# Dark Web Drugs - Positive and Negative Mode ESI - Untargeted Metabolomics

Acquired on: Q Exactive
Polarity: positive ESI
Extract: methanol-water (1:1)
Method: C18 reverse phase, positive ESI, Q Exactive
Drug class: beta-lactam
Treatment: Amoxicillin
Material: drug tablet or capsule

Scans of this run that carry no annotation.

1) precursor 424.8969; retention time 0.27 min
288.9211 40
220.9345 71
176.9759 3
155.9446 3
94.0502 3
90.9765 100
67.0469 3
55.9306 2

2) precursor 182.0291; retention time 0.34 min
176.9800 3
175.0079 3
159.0130 100
156.9971 7
144.9978 13
130.9817 18
116.9658 15
80.9452 3

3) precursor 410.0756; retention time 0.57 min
410.0768 46
348.0757 11
269.0338 25
268.8785 9
266.0146 7
252.0056 10
204.0064 100
166.0235 7
162.1259 6
157.9255 7
151.0138 7
116.8667 7
78.9585 8
62.9820 9
62.9193 5

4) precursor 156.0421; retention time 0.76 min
156.0421 100
141.9693 3
132.9764 4
130.0629 12
114.9665 5
113.9637 8
90.9478 3
74.0966 12
72.9373 6

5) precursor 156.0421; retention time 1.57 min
156.0420 100
132.9768 3
131.9743 4
130.0628 12
114.9655 3
113.9638 5
113.9100 3
90.9474 4
74.0968 16
73.9376 2
72.9372 4
68.9935 2
59.0774 2

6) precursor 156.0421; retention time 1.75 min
156.0419 100
132.9758 3
130.0627 11
114.9647 6
113.9634 7
90.9475 2
74.0965 12
73.9376 4
72.9373 5

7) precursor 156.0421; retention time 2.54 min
156.0420 100
132.9764 4
131.9739 6
130.0627 12
115.9638 3
114.9655 5
113.9634 10
108.9738 2
95.9917 1
90.9477 2
74.0967 14
73.9379 4
72.9373 7

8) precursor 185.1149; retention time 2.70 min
185.1146 100
180.0183 3
162.9114 3
162.0072 20
143.9964 16
134.0122 9
125.9860 4
120.9811 8
120.9642 4
116.0166 2
116.0015 4
102.9700 14
101.0764 3
84.9597 89
83.8865 3
77.0607 2

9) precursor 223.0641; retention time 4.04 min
223.0633 100
199.9968 14
177.0077 9
156.9283 8
107.9022 9
91.0574 12
76.0141 8
50.0378 8

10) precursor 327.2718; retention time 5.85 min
327.2718 25
310.3088 9
296.1359 5
294.8564 4
187.0665 4
95.0159 100
83.0854 5
77.0054 12
69.9822 3

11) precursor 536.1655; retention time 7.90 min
503.1079 4
415.0357 12
359.0281 8
344.9765 14
299.0616 100
283.0284 6
281.0513 12
257.8218 3
239.0948 11
236.0545 4
223.0631 6
167.0554 43
149.0448 15
91.0572 24
73.0469 10
62.9084 3

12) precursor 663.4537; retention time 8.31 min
663.4515 4
607.3900 16
551.3278 50
495.2652 100
439.2026 63
383.1401 44
327.0776 26
251.0472 3
147.1165 3
57.0703 29

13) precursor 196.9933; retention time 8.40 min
114.3908 6
111.6995 6
110.1425 6
97.7672 7
94.6516 6
91.9019 11
85.6515 6
74.7311 6
73.1572 5
71.9822 100

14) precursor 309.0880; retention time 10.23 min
309.0903 8
304.3686 2
268.0615 100
251.0353 3
229.0145 10
228.0195 11
227.1285 3
227.0352 13
204.0188 3
186.9925 3
138.9930 2
121.9659 5
90.9766 31

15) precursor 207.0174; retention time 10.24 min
184.0014 14
165.9908 8
165.1134 2
156.9905 6
133.9745 38
124.0868 2
116.9717 5
115.9640 100
